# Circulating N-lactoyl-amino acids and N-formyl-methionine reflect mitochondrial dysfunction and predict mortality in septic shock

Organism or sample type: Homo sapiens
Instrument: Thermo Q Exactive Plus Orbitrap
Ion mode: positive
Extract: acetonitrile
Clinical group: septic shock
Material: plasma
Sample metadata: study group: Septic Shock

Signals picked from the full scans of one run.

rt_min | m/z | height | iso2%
5.93 | 105.065 | 2.7e5 | -
5.93 | 442.950 | 2.1e5 | -
5.93 | 838.963 | 2.0e5 | -
5.95 | 178.059 | 9.7e5 | -
5.95 | 156.077 | 9.5e5 | -
5.95 | 104.956 | 7.8e5 | -
5.95 | 186.967 | 3.1e5 | -
5.95 | 551.952 | 2.6e5 | -
5.95 | 135.003 | 2.2e5 | -
5.95 | 932.943 | 2.0e5 | -
5.97 | 200.041 | 9.6e5 | -
5.97 | 279.110 | 6.8e5 | -
5.97 | 264.119 | 6.5e5 | -
5.97 | 212.100 | 5.7e5 | -
5.97 | 563.039 | 4.9e5 | -
5.97 | 186.909 | 4.2e5 | -
5.97 | 106.972 | 3.4e5 | -
5.97 | 645.042 | 2.6e5 | -
5.97 | 282.043 | 2.5e5 | -
5.97 | 364.047 | 2.5e5 | -
5.99 | 301.050 | 1.6e6 | -
5.99 | 263.137 | 1.4e6 | -
5.99 | 235.027 | 1.4e6 | -
5.99 | 109.060 | 1.2e6 | -
5.99 | 383.052 | 1.0e6 | -
5.99 | 399.033 | 8.6e5 | -
5.99 | 202.051 | 8.5e5 | -
5.99 | 314.020 | 8.5e5 | -
5.99 | 345.140 | 8.1e5 | -
5.99 | 340.991 | 7.7e5 | -
5.99 | 481.036 | 7.5e5 | -
5.99 | 306.036 | 6.7e5 | -
5.99 | 104.981 | 6.6e5 | -
5.99 | 465.056 | 6.1e5 | -
5.99 | 308.083 | 6.0e5 | -
5.99 | 286.101 | 5.9e5 | -
5.99 | 232.017 | 5.2e5 | -
5.99 | 542.927 | 4.8e5 | -
5.99 | 257.009 | 4.8e5 | -
5.99 | 547.059 | 4.7e5 | -
5.99 | 422.994 | 4.4e5 | -
5.99 | 106.050 | 3.7e5 | -
5.99 | 396.023 | 3.1e5 | -
5.99 | 323.032 | 3.0e5 | -
5.99 | 390.086 | 3.0e5 | -
6.01 | 362.095 | 1.2e6 | -
6.01 | 128.948 | 9.3e5 | -
6.01 | 177.025 | 8.1e5 | -
6.01 | 296.066 | 6.4e5 | -
6.01 | 105.004 | 5.8e5 | -
6.01 | 478.025 | 3.5e5 | -
6.01 | 259.028 | 2.9e5 | -
6.01 | 788.935 | 2.6e5 | -
6.01 | 797.961 | 2.3e5 | -
6.01 | 166.084 | 1.8e5 | -
6.03 | 168.100 | 1.0e6 | -
6.03 | 250.102 | 7.0e5 | -
6.03 | 155.043 | 4.2e5 | -
6.03 | 341.031 | 3.4e5 | -
6.03 | 133.061 | 2.4e5 | -
6.03 | 377.946 | 2.0e5 | -
6.04 | 321.017 | 1.7e6 | -
6.04 | 261.046 | 1.4e6 | -
6.04 | 217.082 | 1.2e6 | -
6.04 | 239.064 | 1.1e6 | -
6.04 | 403.020 | 6.3e5 | -
6.04 | 187.012 | 3.2e5 | -
6.04 | 212.972 | 2.1e5 | -
6.04 | 272.957 | 1.7e5 | -
6.06 | 598.872 | 1.7e5 | -
6.08 | 290.159 | 7.9e5 | -
6.08 | 294.938 | 5.7e5 | -
6.08 | 728.914 | 5.6e5 | -
6.08 | 459.922 | 1.9e5 | -
6.10 | 168.946 | 1.7e6 | -
6.10 | 148.060 | 1.6e6 | -
6.10 | 170.092 | 1.0e6 | -
6.10 | 296.009 | 1.0e6 | -
6.10 | 198.085 | 7.4e5 | -
6.10 | 220.067 | 6.9e5 | -
6.10 | 253.999 | 6.9e5 | -
6.10 | 378.062 | 4.2e5 | -
6.10 | 378.921 | 3.9e5 | -
6.10 | 460.015 | 3.6e5 | -
6.10 | 463.886 | 3.3e5 | -
6.10 | 384.073 | 3.1e5 | -
6.10 | 780.419 | 3.0e5 | -
6.10 | 481.915 | 3.0e5 | -
6.10 | 336.002 | 2.7e5 | -
6.10 | 870.938 | 2.2e5 | -
6.10 | 833.401 | 2.1e5 | -
6.10 | 730.894 | 2.0e5 | -
6.10 | 80.948 | 1.4e5 | -
6.12 | 521.928 | 1.6e6 | -
6.12 | 264.119 | 1.2e6 | -
6.12 | 182.115 | 1.1e6 | -
6.12 | 738.917 | 1.1e6 | -
6.12 | 697.915 | 1.0e6 | -
6.12 | 750.897 | 1.0e6 | -
6.12 | 586.891 | 1.0e6 | -
